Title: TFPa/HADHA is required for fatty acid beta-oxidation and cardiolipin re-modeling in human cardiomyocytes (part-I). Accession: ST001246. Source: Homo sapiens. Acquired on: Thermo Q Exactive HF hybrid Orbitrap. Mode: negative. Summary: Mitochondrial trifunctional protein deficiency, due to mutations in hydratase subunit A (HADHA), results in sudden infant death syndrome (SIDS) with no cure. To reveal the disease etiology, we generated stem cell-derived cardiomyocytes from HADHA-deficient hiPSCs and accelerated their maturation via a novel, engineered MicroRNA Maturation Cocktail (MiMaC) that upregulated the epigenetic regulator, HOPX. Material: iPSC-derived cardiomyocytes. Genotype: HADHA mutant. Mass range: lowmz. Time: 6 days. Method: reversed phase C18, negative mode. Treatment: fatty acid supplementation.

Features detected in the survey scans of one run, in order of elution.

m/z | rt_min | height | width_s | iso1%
383.1746 | 8.22 | 2.2e5 | 9 | 14
759.6189 | 8.22 | 1.1e5 | 7 | -
293.1760 | 8.23 | 8.0e5 | 16 | -
450.3152 | 8.23 | 5.5e5 | 14 | -
619.4620 | 8.23 | 4.7e5 | 6 | 35
434.3387 | 8.23 | 2.8e5 | 11 | -
805.6247 | 8.23 | 2.8e5 | 11 | -
777.5931 | 8.23 | 2.6e5 | 7 | -
778.5961 | 8.23 | 2.1e5 | 5 | -
171.1018 | 8.23 | 1.6e5 | 10 | -
606.4485 | 8.23 | 1.4e5 | 3 | 22
451.3103 | 8.23 | 1.1e5 | 10 | -
129.0546 | 8.23 | 1.1e5 | 5 | -
819.6404 | 8.24 | 4.3e5 | 7 | 67
493.3592 | 8.24 | 2.3e5 | 17 | -
473.2827 | 8.24 | 2.0e5 | 12 | -
297.2436 | 8.24 | 1.7e5 | 11 | -
891.6796 | 8.24 | 1.4e5 | 4 | -
113.0596 | 8.24 | 1.1e5 | 8 | -
577.4150 | 8.24 | 1.8e5 | 8 | -
763.5781 | 8.24 | 1.8e5 | 4 | 57
341.1277 | 8.24 | 1.4e5 | 4 | -
208.3538 | 8.24 | 1.2e5 | 4 | -
327.1121 | 8.24 | 1.2e5 | 9 | -
338.1975 | 8.24 | 1.2e5 | 9 | -
405.3041 | 8.25 | 1.8e5 | 20 | -
212.1274 | 8.27 | 4.2e5 | 6 | -
135.0348 | 8.27 | 1.6e5 | 22 | -
123.0552 | 8.27 | 1.3e5 | 11 | -
212.0555 | 8.28 | 2.1e5 | 3 | -
212.0966 | 8.28 | 1.6e5 | 5 | -
178.0614 | 8.28 | 1.5e5 | 19 | -
139.0059 | 8.29 | 6.3e5 | 15 | -
313.0786 | 8.29 | 2.5e5 | 3 | -
223.0279 | 8.29 | 1.4e5 | 3 | -
136.8905 | 8.30 | 6.2e5 | 4 | -
239.0594 | 8.30 | 4.6e5 | 3 | -
135.8937 | 8.30 | 2.0e5 | 5 | -
165.0400 | 8.30 | 2.0e5 | 4 | -
431.1926 | 8.30 | 1.1e5 | 3 | -
737.4909 | 8.31 | 3.7e5 | 6 | -
737.9929 | 8.31 | 1.6e5 | 4 | -
121.0283 | 8.31 | 1.6e5 | 22 | -
212.0487 | 8.31 | 1.4e5 | 4 | -
494.5028 | 8.31 | 1.2e5 | 4 | -
212.1310 | 8.31 | 7.8e5 | 11 | -
132.0192 | 8.31 | 4.3e5 | 153 | -
212.0541 | 8.31 | 2.0e5 | 7 | -
142.0400 | 8.31 | 2.0e5 | 48 | -
736.4880 | 8.32 | 1.1e6 | 5 | 83
493.4994 | 8.33 | 3.6e5 | 5 | -
215.8960 | 8.33 | 1.3e5 | 7 | -
263.9501 | 8.34 | 1.8e5 | 7 | -
395.2656 | 8.37 | 1.5e5 | 4 | -
212.9265 | 8.38 | 2.2e5 | 4 | -
211.2274 | 8.38 | 2.2e5 | 8 | -
141.0522 | 8.38 | 1.6e5 | 10 | -
101.9325 | 8.39 | 8.5e5 | 10 | -
174.9540 | 8.39 | 1.4e5 | 16 | -
194.9880 | 8.39 | 1.3e5 | 12 | -
117.9275 | 8.40 | 1.5e5 | 13 | -
116.9333 | 8.40 | 1.3e5 | 16 | -
112.9844 | 8.40 | 8.2e5 | 11 | -
212.0207 | 8.40 | 7.3e5 | 5 | -
129.9747 | 8.40 | 1.2e5 | 4 | -
481.3310 | 8.41 | 1.5e5 | 14 | -
116.9713 | 8.42 | 2.3e5 | 11 | -
262.9763 | 8.42 | 1.5e5 | 5 | -
291.0074 | 8.42 | 1.3e5 | 6 | -
212.0966 | 8.42 | 1.2e5 | 7 | -
146.9649 | 8.42 | 1.0e6 | 7 | -
394.2631 | 8.42 | 6.7e5 | 14 | -
369.2409 | 8.42 | 5.8e5 | 14 | 25
119.9458 | 8.42 | 3.8e5 | 7 | -
243.9531 | 8.42 | 2.7e5 | 10 | -
220.0197 | 8.42 | 2.7e5 | 9 | -
276.9917 | 8.42 | 1.6e5 | 11 | -
209.0040 | 8.42 | 1.5e5 | 13 | -
749.4961 | 8.42 | 1.5e5 | 5 | -
698.4723 | 8.42 | 1.4e5 | 4 | -
121.9429 | 8.42 | 1.2e5 | 7 | -
160.9786 | 8.43 | 1.4e5 | 10 | -
223.0198 | 8.43 | 1.2e5 | 14 | -
245.0678 | 8.43 | 1.2e5 | 10 | -
212.0558 | 8.44 | 2.4e5 | 10 | -
133.0396 | 8.44 | 1.4e5 | 8 | -
122.0348 | 8.45 | 1.8e5 | 13 | -
112.9844 | 8.46 | 7.2e5 | 10 | -
115.0753 | 8.46 | 1.6e5 | 3 | -
749.9981 | 8.46 | 1.4e5 | 4 | -
698.9740 | 8.46 | 1.3e5 | 6 | -
128.0035 | 8.46 | 1.2e5 | 4 | -
136.0505 | 8.46 | 1.1e5 | 11 | -
212.1337 | 8.47 | 6.1e5 | 5 | -
208.3517 | 8.47 | 1.4e5 | 18 | -
212.0166 | 8.48 | 7.6e5 | 13 | -
139.0059 | 8.48 | 6.0e5 | 2 | -
156.0557 | 8.48 | 1.7e5 | 37 | -
795.5960 | 8.48 | 1.4e5 | 2 | -
143.9904 | 8.48 | 1.3e5 | 8 | -
711.4800 | 8.48 | 8.5e5 | 5 | 91
135.8936 | 8.48 | 2.4e5 | 2 | -
737.4914 | 8.48 | 1.9e5 | 4 | -
128.0341 | 8.48 | 1.3e5 | 2 | -
508.3499 | 8.48 | 1.3e5 | 6 | -
136.8905 | 8.49 | 6.8e5 | 3 | -
120.0555 | 8.49 | 4.5e5 | 294 | -
107.0239 | 8.49 | 1.7e5 | 18 | -
431.1927 | 8.49 | 1.5e5 | 2 | -
132.8991 | 8.49 | 1.4e5 | 2 | -
212.8489 | 8.49 | 1.2e5 | 3 | -
269.2124 | 8.49 | 1.2e5 | 8 | -
119.0239 | 8.50 | 2.0e5 | 32 | -
212.1301 | 8.51 | 8.0e5 | 9 | -
212.0143 | 8.51 | 3.6e5 | 3 | -
150.0009 | 8.51 | 1.3e5 | 3 | -
212.0202 | 8.52 | 7.8e5 | 4 | 6
239.0953 | 8.52 | 1.2e5 | 6 | -
725.9926 | 8.54 | 6.3e5 | 5 | -
135.0348 | 8.56 | 1.7e5 | 10 | -
215.8998 | 8.56 | 1.4e5 | 4 | -
212.0523 | 8.56 | 1.2e5 | 5 | -
805.6248 | 8.57 | 2.8e5 | 12 | 81
255.0726 | 8.57 | 2.1e5 | 12 | -
577.4149 | 8.57 | 1.6e5 | 8 | 59
215.8980 | 8.57 | 1.4e5 | 21 | -
341.1278 | 8.57 | 1.3e5 | 6 | -
282.2521 | 8.57 | 1.2e5 | 2 | -
563.3994 | 8.57 | 1.2e5 | 3 | -
269.2124 | 8.57 | 1.2e5 | 3 | -
417.3223 | 8.57 | 1.2e5 | 20 | -
302.0886 | 8.58 | 4.2e5 | 12 | -
619.4620 | 8.58 | 3.2e5 | 13 | 41
420.3231 | 8.58 | 2.9e5 | 9 | -
726.4951 | 8.58 | 1.9e5 | 4 | -
473.2825 | 8.58 | 1.9e5 | 9 | 46
369.1590 | 8.58 | 1.8e5 | 9 | -
763.5781 | 8.58 | 1.8e5 | 6 | 69
383.1747 | 8.58 | 1.6e5 | 10 | -
877.6646 | 8.58 | 1.3e5 | 5 | 77
113.0596 | 8.58 | 1.2e5 | 4 | -
451.3098 | 8.58 | 1.2e5 | 2 | -
819.6405 | 8.59 | 3.9e5 | 6 | 75
298.1300 | 8.59 | 3.3e5 | 10 | -
777.5933 | 8.59 | 2.8e5 | 4 | 58
359.1536 | 8.59 | 2.6e5 | 13 | -
272.0962 | 8.59 | 2.5e5 | 17 | -
465.3262 | 8.59 | 1.8e5 | 4 | -
155.0704 | 8.59 | 1.6e5 | 11 | -
256.0830 | 8.59 | 1.5e5 | 8 | -
892.6817 | 8.59 | 1.5e5 | 4 | -
891.6796 | 8.59 | 1.3e5 | 6 | -
303.2331 | 8.59 | 1.2e5 | 2 | -
403.3067 | 8.59 | 1.2e5 | 7 | -
294.1795 | 8.59 | 1.6e5 | 9 | -
279.2329 | 8.59 | 1.6e5 | 11 | -
339.2001 | 8.60 | 1.7e5 | 9 | -
431.1927 | 8.60 | 1.3e5 | 2 | -
212.1343 | 8.61 | 5.5e5 | 4 | -
141.0185 | 8.61 | 1.1e5 | 9 | -
339.2329 | 8.62 | 1.4e5 | 9 | -
119.9457 | 8.63 | 1.9e5 | 2 | -
263.9500 | 8.63 | 1.6e5 | 5 | -
143.0200 | 8.63 | 1.3e5 | 5 | -
139.0059 | 8.63 | 6.9e5 | 10 | -
158.9381 | 8.63 | 2.1e5 | 13 | -
290.9689 | 8.63 | 1.3e5 | 6 | -
239.0594 | 8.64 | 2.7e5 | 3 | -
121.0395 | 8.64 | 2.0e5 | 81 | -
135.8937 | 8.64 | 1.7e5 | 5 | -
117.0446 | 8.64 | 1.4e5 | 20 | -
507.5149 | 8.65 | 7.8e5 | 4 | 40
737.4957 | 8.65 | 7.5e5 | 7 | 81
112.9844 | 8.65 | 7.1e5 | 3 | -
116.9197 | 8.65 | 2.5e5 | 16 | -
165.0401 | 8.65 | 2.1e5 | 3 | -
313.0786 | 8.65 | 2.1e5 | 3 | -
116.9713 | 8.65 | 1.7e5 | 5 | -
105.0445 | 8.65 | 1.4e5 | 4 | -
160.9785 | 8.65 | 1.4e5 | 4 | -
822.6150 | 8.65 | 1.1e5 | 3 | 73
116.9274 | 8.66 | 1.0e6 | 2 | -
112.9844 | 8.68 | 7.6e5 | 2 | -
116.0242 | 8.69 | 2.2e5 | 88 | -
146.0349 | 8.69 | 1.1e5 | 12 | -
116.9273 | 8.69 | 1.1e6 | 3 | -
212.9267 | 8.69 | 1.5e5 | 6 | -
137.0345 | 8.69 | 1.3e5 | 9 | -
212.1308 | 8.70 | 7.6e5 | 4 | -
508.3498 | 8.70 | 1.2e5 | 8 | -
270.9750 | 8.70 | 1.2e5 | 4 | -
118.9683 | 8.72 | 1.3e5 | 3 | -
276.9917 | 8.72 | 1.7e5 | 8 | -
208.3502 | 8.72 | 1.4e5 | 16 | -
211.2263 | 8.73 | 1.3e5 | 6 | -
121.9428 | 8.73 | 1.5e5 | 5 | -
216.9336 | 8.74 | 1.1e5 | 3 | -
101.9325 | 8.75 | 1.1e6 | 32 | -
146.9649 | 8.75 | 9.7e5 | 12 | -
119.9458 | 8.75 | 3.4e5 | 12 | -
